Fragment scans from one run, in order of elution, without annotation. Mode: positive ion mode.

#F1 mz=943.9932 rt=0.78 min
183.064 <4854>
269.100 <5630>
372.094 <5435>
443.189 <4465>
572.487 <4854>
653.547 <8545>
701.865 <7671>
757.427 <5049>
800.787 <5532>
860.086 <4465>
863.956 <5049>
888.115 <5049>
910.704 <5825>
943.989 <10000>

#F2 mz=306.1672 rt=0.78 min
102.052 <4180>
111.119 <5073>
132.102 <4553>
147.076 <10000>
172.069 <5298>
173.129 <4180>
175.069 <5972>
178.042 <4180>
183.109 <4253>
193.079 <4924>
217.134 <3806>
219.132 <4253>
260.880 <3657>
306.169 <5073>

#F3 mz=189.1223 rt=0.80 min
86.106 <4219>
115.075 <3606>
125.060 <3809>
132.102 <7549>
142.088 <4150>
143.114 <8027>
143.992 <4219>
144.100 <5508>
148.098 <4761>
162.004 <4219>
165.980 <3606>
172.142 <4150>
173.025 <6123>
189.125 <10000>

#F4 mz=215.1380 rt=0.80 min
110.889 <266>
116.071 <10000>
123.036 <1194>
131.928 <2566>
154.986 <2257>
174.939 <1903>
195.957 <2920>
215.140 <7612>

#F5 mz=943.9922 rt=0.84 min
137.889 <2756>
156.072 <2710>
283.001 <2336>
353.075 <2150>
365.137 <2150>
657.920 <1729>
709.019 <2710>
725.882 <1869>
765.771 <2103>
774.106 <2852>
777.002 <2056>
818.054 <2009>
834.063 <1963>
943.988 <10000>

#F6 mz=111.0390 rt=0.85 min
87.005 <8813>
90.003 <7632>
97.028 <10000>
99.012 <3289>
111.040 <6055>

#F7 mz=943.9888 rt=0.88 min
325.084 <1045>
476.910 <1194>
584.666 <1393>
625.914 <1617>
631.902 <1119>
646.724 <1467>
686.946 <1119>
708.797 <1294>
783.036 <1244>
810.146 <1368>
897.988 <1144>
915.828 <1094>
918.224 <2040>
943.991 <10000>

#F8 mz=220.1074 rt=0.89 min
90.058 <2443>
95.057 <10000>
126.105 <3318>
155.004 <1981>
166.134 <2810>
167.106 <1981>
175.046 <2166>
175.083 <2443>
176.118 <8940>
177.123 <5713>
184.079 <1981>
194.058 <2856>
202.141 <2903>
220.106 <6035>

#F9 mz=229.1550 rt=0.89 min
87.052 <5000>
142.978 <2720>
159.971 <4192>
175.094 <3381>
184.127 <1544>
193.922 <3970>
211.067 <2279>
211.093 <2720>
213.146 <1544>
229.157 <10000>

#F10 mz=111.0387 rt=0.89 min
79.020 <6592>
88.002 <6021>
96.009 <8979>
97.028 <10000>
99.095 <2615>
108.021 <6592>

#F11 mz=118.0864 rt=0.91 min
99.946 <1534>
100.024 <1671>
118.085 <10000>

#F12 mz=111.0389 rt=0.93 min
74.971 <2292>
75.018 <732>
87.004 <3562>
87.914 <878>
88.019 <3562>
97.026 <3220>
99.013 <10000>
101.986 <1366>
111.042 <2634>

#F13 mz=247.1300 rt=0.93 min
88.036 <4309>
132.104 <3577>
141.104 <4878>
189.119 <4797>
193.115 <2764>
193.159 <3577>
201.123 <8945>
201.156 <3660>
211.133 <3660>
212.090 <10000>
229.126 <5039>
231.093 <4229>
232.161 <4065>
247.127 <7480>

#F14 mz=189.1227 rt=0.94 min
84.957 <3066>
113.869 <4014>
125.984 <5327>
128.077 <3213>
132.102 <6353>
143.120 <10000>
144.123 <3213>
149.940 <3650>
154.934 <3213>
155.085 <4744>
170.978 <3723>
171.110 <3723>
172.116 <3284>
189.120 <5620>

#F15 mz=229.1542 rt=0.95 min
116.069 <2773>
117.073 <3318>
136.082 <2030>
149.057 <1931>
153.123 <2971>
169.091 <743>
182.008 <2524>
183.998 <2129>
189.040 <2722>
195.114 <2178>
211.097 <1931>
213.120 <2327>
213.149 <2129>
229.153 <10000>

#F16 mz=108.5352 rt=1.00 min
96.007 <3313>
97.530 <3572>
98.012 <3767>
98.512 <10000>
99.640 <3508>

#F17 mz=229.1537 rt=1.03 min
105.036 <2402>
109.100 <1912>
116.072 <5884>
123.043 <2695>
149.057 <2500>
150.066 <2646>
163.027 <3186>
170.017 <2206>
200.998 <2009>
201.051 <1863>
211.006 <2354>
213.111 <2646>
221.080 <3530>
229.152 <10000>

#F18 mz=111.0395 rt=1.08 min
74.973 <5557>
79.015 <8730>
83.082 <6191>
88.030 <3809>
96.010 <9365>
99.010 <10000>
100.030 <7935>

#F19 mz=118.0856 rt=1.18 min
107.515 <3313>
118.087 <10000>

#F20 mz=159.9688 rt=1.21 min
88.933 <3096>
97.971 <2715>
105.064 <2428>
141.090 <2380>
141.955 <1523>
142.081 <2715>
151.930 <286>
153.951 <2142>
159.968 <10000>

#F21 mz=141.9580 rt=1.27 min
93.067 <7809>
102.954 <6713>
111.042 <9590>
120.058 <10000>

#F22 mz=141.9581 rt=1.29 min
82.024 <6871>
120.017 <10000>
130.959 <2812>

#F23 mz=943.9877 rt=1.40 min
209.090 <2048>
241.109 <1707>
337.100 <1570>
436.784 <1467>
468.956 <1536>
478.879 <1365>
485.085 <1672>
518.049 <1570>
680.604 <1946>
753.209 <1296>
893.276 <1638>
894.993 <1467>
918.417 <1604>
943.989 <10000>

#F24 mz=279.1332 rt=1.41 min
106.069 <5229>
116.069 <10000>
117.069 <5137>
119.049 <6240>
123.078 <4312>
127.080 <7524>
136.073 <4128>
166.116 <4678>
198.016 <3669>
201.054 <3945>
217.099 <3762>
223.151 <5137>
241.062 <3669>
243.158 <5869>

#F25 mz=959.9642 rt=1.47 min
249.063 <2411>
463.423 <2057>
472.998 <2482>
531.047 <4185>
542.117 <3262>
613.060 <3049>
619.847 <2340>
695.994 <2766>
723.988 <3120>
839.174 <3474>
863.991 <3618>
908.731 <2908>
958.012 <2837>
959.953 <10000>

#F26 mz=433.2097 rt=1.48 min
188.069 <7070>
190.093 <2988>
205.014 <2644>
205.095 <10000>
205.142 <2759>
227.077 <3047>
229.088 <2988>
258.935 <2988>
284.977 <2932>
295.988 <3103>
314.167 <3621>
411.841 <2759>
412.922 <4253>
413.868 <2815>

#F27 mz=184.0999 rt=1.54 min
89.939 <3269>
97.967 <5386>
113.962 <6475>
117.956 <3398>
121.097 <3398>
123.045 <3462>
125.097 <3269>
130.962 <3462>
141.959 <8203>
143.999 <6025>
155.988 <3142>
159.968 <10000>
171.975 <3462>
179.986 <4744>

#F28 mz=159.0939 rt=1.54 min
77.910 <390>
90.943 <4026>
97.968 <10000>
113.961 <2532>
118.943 <3311>
129.956 <3376>
135.963 <2078>
141.090 <2338>
142.964 <2532>
150.979 <1364>
159.095 <5322>

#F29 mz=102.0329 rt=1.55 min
79.018 <3877>
88.022 <9844>
91.026 <5659>
97.028 <10000>
97.066 <1163>

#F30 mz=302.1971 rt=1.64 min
74.927 <461>
102.089 <10000>
114.049 <3616>
124.119 <2615>
156.028 <2693>
166.088 <2769>
172.066 <3384>
213.956 <3384>
242.138 <4768>
267.082 <2153>
267.150 <2847>
281.882 <2461>
283.031 <5615>
302.199 <7231>

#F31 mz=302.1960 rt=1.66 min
105.056 <2275>
123.116 <2335>
186.113 <3413>
227.170 <3652>
228.199 <3174>
238.987 <2096>
257.083 <2695>
258.044 <1797>
261.067 <3533>
265.143 <1797>
274.890 <1797>
275.088 <4492>
284.293 <1976>
302.192 <10000>

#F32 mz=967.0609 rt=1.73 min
320.182 <2469>
380.788 <2832>
446.963 <2891>
611.422 <2952>
748.524 <3796>
756.787 <2952>
788.620 <3494>
800.910 <3374>
817.019 <2651>
836.406 <2529>
838.115 <4036>
859.806 <3132>
922.002 <10000>
923.025 <6504>

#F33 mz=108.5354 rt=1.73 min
77.322 <714>
88.506 <6587>
89.504 <5317>
98.509 <10000>

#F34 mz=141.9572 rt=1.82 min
88.026 <9831>
97.058 <7968>
107.083 <7456>
114.088 <9150>
114.970 <10000>

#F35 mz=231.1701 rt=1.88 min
86.090 <1510>
86.103 <1934>
116.068 <1329>
132.098 <1510>
141.052 <1360>
154.828 <1360>
155.110 <1510>
167.062 <1450>
191.037 <1329>
197.091 <1843>
214.110 <1420>
214.990 <2175>
228.108 <2206>
231.171 <10000>

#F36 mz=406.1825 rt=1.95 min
167.097 <3071>
178.121 <2852>
183.114 <8115>
211.109 <5835>
239.114 <2764>
267.101 <5044>
292.129 <3420>
301.134 <10000>
303.092 <2808>
360.143 <2852>
361.128 <3201>
388.167 <3289>
397.177 <4517>
406.178 <3728>

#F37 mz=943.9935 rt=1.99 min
137.990 <4497>
269.106 <3953>
317.980 <3953>
382.123 <4419>
447.077 <3953>
451.911 <4651>
548.034 <4729>
673.543 <4263>
674.947 <3721>
679.603 <4187>
730.828 <4187>
785.931 <4263>
840.314 <4341>
943.989 <10000>

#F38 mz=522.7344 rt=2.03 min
84.045 <5317>
200.077 <4761>
211.122 <5078>
224.106 <6665>
235.092 <8652>
239.116 <7935>
264.114 <5000>
306.052 <5078>
400.157 <5317>
420.161 <5000>
488.146 <6431>
505.718 <10000>
510.906 <5161>
514.221 <6904>

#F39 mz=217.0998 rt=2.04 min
83.084 <2059>
121.857 <2397>
140.109 <2810>
142.116 <1686>
144.080 <9253>
145.082 <1947>
150.025 <2472>
154.060 <1311>
183.101 <6367>
185.089 <1199>
199.134 <2059>
201.114 <3372>
202.017 <2135>
217.099 <10000>

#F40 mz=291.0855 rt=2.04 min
101.056 <3777>
123.044 <4824>
139.038 <10000>
144.078 <3777>
146.056 <4055>
164.116 <4407>
170.062 <3777>
205.092 <6714>
216.116 <5103>
247.097 <4265>
258.149 <3916>
275.262 <5664>
283.151 <5454>
291.089 <5103>

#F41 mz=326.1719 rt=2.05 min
95.057 <2015>
110.071 <2170>
138.128 <2598>
139.054 <2170>
156.073 <3450>
158.155 <2325>
184.025 <2054>
209.162 <2637>
213.128 <2131>
214.166 <2441>
221.160 <2209>
264.272 <2441>
308.191 <2015>
326.175 <10000>

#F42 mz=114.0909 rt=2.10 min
111.023 <1814>
114.092 <10000>

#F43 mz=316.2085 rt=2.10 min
81.031 <5743>
105.033 <6828>
115.034 <5743>
131.066 <5743>
142.088 <6038>
149.056 <10000>
150.069 <6633>
158.124 <5443>
159.062 <7424>
175.108 <6433>
216.122 <5843>
227.175 <6238>
300.144 <6138>
306.167 <5047>

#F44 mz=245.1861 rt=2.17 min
84.044 <3999>
86.096 <10000>
87.104 <4058>
103.048 <3176>
123.078 <2646>
129.103 <3589>
144.100 <2764>
182.164 <2942>
201.178 <3352>
211.093 <2588>
215.086 <2471>
227.166 <4646>
230.133 <3411>
245.189 <6118>

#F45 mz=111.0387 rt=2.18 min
79.016 <9116>
87.002 <10000>
96.007 <9116>
99.014 <6836>
100.032 <8354>

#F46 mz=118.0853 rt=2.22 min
117.088 <1394>
117.963 <1514>
118.086 <10000>

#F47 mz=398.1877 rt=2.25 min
110.070 <3086>
127.087 <2915>
153.050 <3086>
158.115 <3142>
167.071 <10000>
187.139 <2971>
194.072 <3315>
217.041 <3030>
254.067 <3257>
267.160 <3257>
295.093 <3428>
306.059 <3030>
345.138 <3713>
363.146 <4629>

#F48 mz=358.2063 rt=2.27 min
103.042 <8765>
107.069 <3652>
131.070 <3540>
133.088 <7642>
163.075 <6348>
183.139 <3540>
216.064 <3372>
228.131 <3765>
257.147 <3652>
295.180 <3877>
308.118 <3596>
341.177 <10000>
342.183 <8481>
344.170 <3765>

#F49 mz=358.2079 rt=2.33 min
117.099 <3020>
119.067 <3125>
131.073 <3489>
132.095 <2812>
160.076 <3176>
163.074 <3281>
221.142 <2917>
235.119 <2969>
239.153 <3230>
267.179 <4688>
295.007 <4114>
341.180 <10000>
342.213 <3230>
350.189 <3333>

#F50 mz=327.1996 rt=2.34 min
89.059 <4221>
101.064 <5063>
111.044 <3767>
121.036 <3960>
129.057 <5322>
134.090 <3896>
177.112 <3960>
204.092 <4546>
257.083 <4221>
278.159 <4675>
291.142 <4741>
307.162 <3896>
325.186 <4546>
327.197 <10000>

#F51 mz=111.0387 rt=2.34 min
79.015 <5542>
86.998 <5000>
88.022 <10000>
97.028 <1305>
99.010 <3479>
105.013 <8369>
111.040 <4021>

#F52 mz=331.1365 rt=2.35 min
94.044 <1487>
137.059 <3718>
147.076 <1948>
149.060 <3872>
154.092 <1846>
167.071 <3872>
173.132 <1641>
197.082 <1564>
203.106 <1794>
217.099 <1589>
229.070 <1538>
267.276 <1718>
314.998 <1564>
331.137 <10000>

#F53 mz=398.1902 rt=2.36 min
133.058 <1220>
143.120 <1440>
153.057 <1580>
167.072 <4280>
168.073 <1801>
168.077 <2120>
221.018 <1220>
223.080 <1300>
231.066 <1220>
291.681 <1300>
345.123 <1560>
352.190 <10000>
384.283 <1240>
398.191 <7778>

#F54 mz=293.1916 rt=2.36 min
123.122 <2856>
132.065 <2856>
161.094 <2338>
171.040 <2035>
189.015 <2164>
202.053 <2727>
202.106 <3420>
214.093 <2122>
242.073 <2338>
264.117 <2078>
281.084 <2122>
282.081 <2164>
286.153 <3074>
293.191 <10000>

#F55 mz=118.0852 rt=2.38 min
116.901 <1073>
116.970 <4194>
117.609 <2830>
118.086 <10000>

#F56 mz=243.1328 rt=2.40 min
86.095 <5557>
123.083 <5728>
125.062 <5469>
140.147 <5557>
149.094 <4785>
171.126 <6494>
179.107 <10000>
196.135 <5898>
197.128 <8462>
209.122 <5386>
225.109 <4956>
225.137 <5557>
230.106 <4785>
243.129 <8887>

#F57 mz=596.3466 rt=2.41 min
89.059 <4849>
110.070 <5229>
129.055 <4924>
133.084 <6895>
203.066 <4924>
255.091 <5000>
261.121 <4773>
265.129 <5835>
337.096 <5000>
369.189 <4924>
373.199 <5000>
553.175 <5454>
579.312 <8940>
580.329 <10000>

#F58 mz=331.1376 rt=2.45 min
106.001 <1543>
137.069 <1255>
149.059 <2551>
150.065 <1770>
161.069 <1091>
167.071 <1810>
168.084 <1296>
176.097 <1091>
190.113 <1193>
195.109 <1605>
196.093 <1173>
253.152 <1420>
261.137 <1852>
331.135 <10000>

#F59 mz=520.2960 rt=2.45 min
90.063 <2832>
125.060 <3333>
145.048 <2969>
171.068 <2649>
173.088 <2969>
181.057 <2739>
239.150 <2922>
259.116 <2876>
265.091 <3289>
447.119 <3516>
471.241 <10000>
472.250 <3059>
500.601 <2832>
520.294 <4932>

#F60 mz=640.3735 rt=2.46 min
86.097 <4871>
87.040 <4102>
110.072 <3782>
111.046 <4102>
133.084 <6411>
149.055 <4167>
187.096 <4294>
219.122 <3782>
242.002 <5259>
313.029 <3975>
317.169 <3718>
623.350 <10000>
632.306 <4231>
638.362 <6538>

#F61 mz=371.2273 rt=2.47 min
89.063 <6884>
109.027 <7272>
129.098 <7143>
133.084 <7661>
181.127 <8830>
210.083 <7143>
212.105 <7402>
214.119 <8442>
218.096 <7790>
249.101 <10000>
309.166 <8571>
326.178 <7143>
332.999 <7272>
369.185 <7531>

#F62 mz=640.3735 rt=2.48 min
89.059 <10000>
95.050 <5498>
243.147 <4358>
348.168 <4570>
367.168 <4644>
426.221 <4214>
435.232 <4929>
469.154 <4785>
569.287 <7358>
605.347 <5786>
606.355 <4714>
618.402 <4214>
623.351 <9355>
640.376 <4714>

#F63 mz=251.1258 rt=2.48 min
91.055 <2830>
98.002 <3584>
101.022 <3333>
120.080 <3271>
145.984 <3899>
175.099 <4905>
191.101 <2452>
199.103 <2452>
217.126 <3396>
219.102 <2515>
221.072 <2830>
232.155 <5850>
234.086 <3020>
251.125 <10000>

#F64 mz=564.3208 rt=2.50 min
133.085 <10000>
153.053 <3181>
239.150 <4443>
285.130 <4023>
303.142 <4407>
304.156 <2529>
325.159 <2529>
347.165 <3218>
409.206 <3103>
483.567 <2874>
515.278 <3984>
516.277 <5479>
520.019 <2683>
562.190 <2644>

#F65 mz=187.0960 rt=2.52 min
95.084 <4235>
111.040 <5587>
123.079 <9279>
133.038 <3785>
141.093 <4955>
142.090 <5858>
151.078 <7300>
159.099 <4777>
160.109 <4146>
168.107 <4506>
169.084 <10000>
170.095 <3785>
171.097 <5587>
177.033 <6308>

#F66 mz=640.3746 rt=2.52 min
85.027 <3572>
133.089 <8633>
139.073 <4226>
195.121 <5356>
219.125 <3809>
283.176 <4404>
293.170 <5059>
394.158 <4285>
473.266 <3870>
557.048 <3630>
604.332 <3870>
623.342 <10000>
624.347 <6011>
640.368 <9819>

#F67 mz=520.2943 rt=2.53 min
134.090 <4182>
153.050 <3857>
177.112 <4182>
226.083 <5293>
277.096 <3921>
285.128 <4119>
404.735 <4707>
462.144 <4443>
466.153 <3921>
471.238 <7061>
497.014 <4641>
510.008 <4707>
518.270 <5098>
520.287 <10000>

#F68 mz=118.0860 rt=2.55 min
116.965 <4092>
117.051 <3789>
117.107 <3105>
117.963 <2197>
118.036 <2576>
118.086 <10000>

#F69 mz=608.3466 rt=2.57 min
133.087 <5342>
153.054 <4265>
185.080 <5391>
241.109 <3823>
265.165 <4314>
303.141 <4607>
348.170 <4216>
391.224 <3628>
435.232 <6030>
469.201 <5000>
559.291 <10000>
591.289 <3677>
605.217 <4314>
608.348 <6323>

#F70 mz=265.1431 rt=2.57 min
123.080 <8727>
125.064 <9207>
135.116 <8889>
159.085 <8252>
169.129 <9045>
176.074 <9207>
189.130 <10000>
200.114 <9207>
211.116 <9838>
220.124 <8571>
231.121 <8096>
234.092 <9207>
235.060 <9207>
249.251 <8096>

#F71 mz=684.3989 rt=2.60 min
99.045 <3816>
109.032 <3931>
133.083 <9653>
177.106 <4739>
195.126 <4509>
202.110 <3757>
263.142 <3816>
467.192 <4336>
611.316 <6069>
649.355 <4971>
667.377 <10000>
681.372 <4509>
682.381 <8555>
684.401 <6533>

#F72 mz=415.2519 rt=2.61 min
89.036 <3369>
89.060 <6245>
133.085 <10000>
134.092 <3591>
155.078 <3369>
177.111 <5747>
216.122 <9448>
223.107 <3591>
265.162 <3535>
283.181 <4365>
314.664 <4309>
315.083 <3757>
373.080 <3811>
415.252 <8345>

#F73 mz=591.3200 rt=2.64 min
109.029 <4417>
133.082 <9937>
141.059 <4111>
173.085 <4111>
229.103 <5830>
229.154 <5459>
231.119 <4785>
241.106 <5029>
259.117 <4968>
303.143 <10000>
304.017 <4968>
314.043 <4294>
347.172 <8223>
559.303 <5889>

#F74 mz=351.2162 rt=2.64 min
133.085 <10000>
139.082 <2222>
160.058 <2444>
175.096 <2126>
200.105 <1873>
206.111 <2031>
209.128 <1873>
217.096 <2031>
259.143 <2126>
284.172 <1904>
300.211 <2190>
316.196 <1936>
321.178 <2063>
334.194 <6919>

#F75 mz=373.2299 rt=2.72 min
88.049 <3384>
129.056 <4768>
133.086 <6255>
161.061 <3384>
167.063 <3538>
194.124 <3589>
261.179 <3640>
294.076 <3640>
342.215 <3743>
346.191 <5591>
356.204 <10000>
356.670 <3794>
364.712 <3435>
367.194 <3640>

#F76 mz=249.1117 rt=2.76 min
93.071 <1675>
111.080 <1768>
141.071 <1698>
155.978 <1652>
157.090 <1534>
167.100 <1442>
169.068 <1534>
187.081 <2349>
204.075 <2117>
213.047 <1465>
213.115 <1465>
219.101 <1349>
231.057 <1465>
249.114 <10000>

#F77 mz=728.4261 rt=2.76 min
133.087 <8130>
135.046 <2891>
153.052 <3606>
284.176 <2449>
331.170 <3503>
391.191 <2788>
499.190 <3606>
638.159 <2856>
657.325 <2551>
691.378 <2891>
711.398 <9082>
712.392 <6328>
726.415 <10000>
728.424 <4014>

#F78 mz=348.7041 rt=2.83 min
89.063 <2847>
124.094 <4197>
133.086 <9893>
141.053 <3503>
151.094 <3906>
177.114 <4380>
195.122 <5874>
220.066 <4670>
238.078 <3320>
239.146 <2883>
241.106 <3540>
307.111 <10000>
333.192 <3030>
347.168 <3284>

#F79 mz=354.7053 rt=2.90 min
89.056 <5317>
99.050 <5557>
156.080 <5239>
177.070 <6665>
177.112 <5161>
195.136 <5078>
229.103 <5317>
262.141 <8809>
296.053 <5396>
319.175 <10000>
324.175 <8887>
327.201 <7383>
338.353 <5078>
344.237 <5000>

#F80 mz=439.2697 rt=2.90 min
87.042 <2341>
89.061 <5044>
109.025 <2532>
133.086 <8037>
179.070 <2321>
195.124 <3923>
251.072 <2109>
265.064 <2321>
327.198 <2996>
371.236 <2194>
422.244 <10000>
422.746 <5947>
430.757 <3354>
433.237 <2131>

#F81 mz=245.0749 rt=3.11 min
86.075 <806>
97.074 <1360>
104.927 <907>
107.057 <1209>
125.064 <919>
143.074 <743>
153.047 <731>
171.058 <1071>
189.061 <3262>
227.072 <3401>
228.071 <844>
229.062 <731>
242.979 <793>
245.076 <10000>

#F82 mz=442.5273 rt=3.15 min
89.012 <5015>
133.017 <9697>
151.018 <2910>
152.974 <5117>
168.036 <3574>
177.020 <5405>
195.020 <10000>
239.024 <8325>
283.028 <6318>
284.985 <2854>
327.032 <5376>
344.049 <4175>
412.013 <2935>
434.997 <3398>

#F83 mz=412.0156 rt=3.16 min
89.012 <4092>
90.017 <3455>
108.971 <6274>
132.966 <3591>
133.016 <10000>
151.020 <4910>
153.979 <3364>
171.982 <3274>
195.019 <5317>
239.021 <4409>
283.031 <4819>
346.990 <3955>
371.028 <4546>
390.999 <3635>

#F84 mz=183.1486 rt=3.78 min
83.082 <1616>
97.967 <3232>
113.962 <3181>
125.989 <2273>
133.973 <1616>
137.090 <1869>
155.824 <3435>
156.137 <10000>
156.172 <4141>
157.105 <2627>
159.966 <3232>
166.064 <1666>
173.852 <2576>
183.151 <6362>

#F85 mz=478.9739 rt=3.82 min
99.038 <2319>
102.066 <2500>
125.096 <2379>
133.084 <8945>
133.113 <2319>
147.078 <3523>
155.098 <3674>
199.126 <3193>
221.138 <6294>
282.202 <2319>
283.167 <10000>
284.171 <2561>
420.234 <2590>
473.295 <2681>

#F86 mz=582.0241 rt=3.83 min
109.028 <5391>
133.085 <10000>
134.089 <2554>
177.117 <2554>
195.124 <3083>
261.144 <2773>
283.172 <5015>
407.732 <3147>
415.248 <2649>
437.233 <2710>
438.248 <2617>
476.305 <3987>
504.791 <2803>
525.279 <2678>

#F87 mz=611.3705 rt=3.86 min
97.028 <5063>
133.086 <10000>
153.055 <4934>
177.112 <8750>
213.053 <4802>
221.144 <7764>
239.153 <5327>
285.130 <5986>
361.189 <6646>
386.238 <4670>
432.280 <6445>
460.266 <8291>
461.273 <5264>
520.322 <6514>

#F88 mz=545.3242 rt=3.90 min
133.086 <10000>
173.077 <4121>
195.122 <5166>
197.086 <3792>
201.112 <6758>
217.107 <5771>
241.115 <5273>
283.174 <4011>
289.157 <6265>
327.195 <4341>
339.166 <4341>
392.385 <4285>
415.233 <4011>
522.784 <4231>

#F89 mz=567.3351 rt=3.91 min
89.058 <6040>
109.028 <8696>
133.086 <10000>
151.097 <5210>
153.052 <6304>
201.112 <6509>
206.106 <4062>
239.149 <8179>
283.178 <4844>
377.212 <5103>
412.250 <4062>
432.933 <4270>
461.238 <4949>
523.274 <6509>

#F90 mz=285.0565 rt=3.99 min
113.115 <1517>
117.094 <805>
121.028 <10000>
152.112 <1332>
164.038 <1486>
165.036 <3467>
209.185 <2106>
217.085 <1733>
227.116 <1672>
249.151 <1919>
249.195 <1146>
267.173 <1207>
269.185 <1207>
285.059 <5513>

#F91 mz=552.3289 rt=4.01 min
115.076 <2751>
153.055 <2262>
215.129 <10000>
283.176 <2262>
337.119 <2234>
344.230 <2725>
391.191 <2452>
435.224 <2452>
436.223 <3079>
437.237 <2561>
518.799 <2725>
519.305 <2561>
523.276 <2698>
538.760 <2808>

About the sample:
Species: Homo sapiens
Acquired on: maXis
Method: C18 positive ESI, maXis Q-TOF
Treatment: personal products resumed
Time: week 9
Clinical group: healthy
Material: skin swab, Face
Title: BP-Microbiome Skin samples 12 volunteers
